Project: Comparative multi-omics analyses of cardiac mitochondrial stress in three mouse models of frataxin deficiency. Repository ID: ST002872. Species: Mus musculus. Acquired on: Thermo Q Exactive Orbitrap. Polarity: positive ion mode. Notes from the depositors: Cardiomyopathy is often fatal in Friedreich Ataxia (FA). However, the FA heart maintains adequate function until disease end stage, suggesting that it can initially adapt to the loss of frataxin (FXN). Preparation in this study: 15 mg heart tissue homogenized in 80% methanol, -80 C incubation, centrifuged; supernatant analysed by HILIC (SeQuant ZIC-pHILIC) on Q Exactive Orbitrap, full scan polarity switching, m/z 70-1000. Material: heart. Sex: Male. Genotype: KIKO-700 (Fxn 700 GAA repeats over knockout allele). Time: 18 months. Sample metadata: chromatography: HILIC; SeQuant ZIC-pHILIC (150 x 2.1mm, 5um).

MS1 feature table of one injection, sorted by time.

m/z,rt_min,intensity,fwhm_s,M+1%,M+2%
254.997,8.70,5.5e4,10,-,-
366.992,8.70,5.0e4,12,-,-
322.006,8.70,4.1e4,12,-,-
325.020,8.70,4.1e4,12,-,-
268.980,8.72,1.1e5,18,-,-
364.017,8.72,7.9e4,17,-,-
265.956,8.72,7.4e4,16,-,-
192.945,8.72,7.1e4,18,-,-
373.322,8.72,2.8e4,79,-,-
247.004,8.74,1.4e5,21,-,-
126.022,8.74,6.2e4,6,-,-
382.969,8.74,6.0e4,17,-,-
153.077,8.74,5.7e4,11,-,-
390.260,8.76,2.8e5,7,-,-
144.066,8.76,1.6e5,11,-,-
224.979,8.76,1.5e5,20,-,-
189.123,8.76,1.1e5,10,-,-
148.994,8.76,1.0e5,30,-,-
168.052,8.76,6.1e4,16,-,-
182.115,8.78,1.3e5,14,-,-
389.346,8.78,1.1e5,115,-,-
85.028,8.78,8.0e4,9,-,-
114.055,8.78,7.7e4,101,-,-
139.998,8.78,2.6e4,9,-,-
260.081,8.80,1.4e5,14,-,-
84.045,8.80,9.4e4,9,-,-
113.035,8.80,3.0e4,17,-,-
285.130,8.82,2.0e5,16,-,-
244.103,8.82,1.7e5,14,-,-
166.047,8.82,6.0e4,10,-,-
136.065,8.82,4.2e4,14,-,-
200.069,8.84,2.1e5,14,-,-
102.091,8.84,2.0e5,21,-,-
345.200,8.84,1.7e5,7,-,-
484.323,8.84,1.5e5,6,-,-
162.614,8.84,1.4e5,16,-,-
104.103,8.84,1.3e5,4,-,-
125.021,8.84,6.9e4,12,-,-
307.223,8.86,2.2e5,9,-,-
506.306,8.86,1.4e5,6,-,-
308.001,8.86,6.3e4,5,-,-
166.051,8.88,3.4e5,9,-,-
88.112,8.88,3.0e5,12,-,-
263.233,8.88,1.6e5,10,-,-
103.039,8.88,1.5e5,14,-,-
305.027,8.88,1.2e5,7,-,-
343.234,8.90,1.0e5,11,-,-
153.066,8.90,9.9e4,57,-,-
162.145,8.90,7.2e4,10,-,-
342.083,8.90,4.2e4,10,-,-
122.075,8.92,2.1e5,7,-,-
122.096,8.92,1.4e5,24,-,-
96.044,8.92,1.2e5,64,-,-
123.044,8.92,9.1e4,20,-,-
221.186,8.94,1.4e5,6,-,-
151.087,8.94,8.1e4,52,-,-
173.092,8.94,8.0e4,14,-,-
119.049,8.94,6.9e4,7,-,-
246.100,8.94,3.1e4,17,-,-
106.111,8.96,2.3e5,7,-,-
245.181,8.96,2.1e5,6,-,-
270.202,8.96,1.6e5,6,-,-
113.071,8.96,9.3e4,10,-,-
248.036,8.96,6.3e4,6,-,-
108.081,8.96,3.5e4,15,-,-
136.076,8.98,3.4e5,19,-,-
233.167,8.98,3.2e5,7,-,-
104.112,8.98,1.9e5,9,-,-
144.102,8.98,1.4e5,19,-,-
122.116,8.98,1.1e5,11,-,-
115.087,8.98,1.0e5,64,-,-
212.128,8.98,6.9e4,10,-,-
261.145,8.98,6.5e4,6,-,-
154.050,8.98,6.3e4,15,-,-
685.204,8.98,2.8e4,28,-,-
280.071,9.00,2.5e5,20,-,-
165.055,9.00,2.4e5,17,-,-
341.102,9.00,1.8e5,11,-,-
122.071,9.00,1.5e5,7,-,-
462.176,9.00,1.3e5,15,-,-
104.113,9.00,1.2e5,7,-,-
446.199,9.00,1.2e5,12,-,-
226.045,9.00,1.1e5,11,-,-
232.170,9.00,8.4e4,7,-,-
146.019,9.00,8.4e4,15,-,-
379.070,9.00,7.6e4,14,-,-
122.108,9.00,6.4e4,12,-,-
220.044,9.00,3.3e4,10,-,-
258.005,9.00,2.8e4,9,-,-
317.079,9.02,3.3e5,20,6,33
245.098,9.02,2.6e5,19,-,-
122.090,9.02,2.4e5,19,-,-
423.103,9.02,1.4e5,7,-,-
266.126,9.02,1.1e5,15,-,-
283.058,9.02,8.7e4,15,-,-
139.087,9.02,8.6e4,56,-,-
152.082,9.02,7.9e4,65,-,-
407.128,9.02,7.4e4,10,-,-
118.065,9.02,7.4e4,15,-,-
280.982,9.02,7.3e4,15,-,-
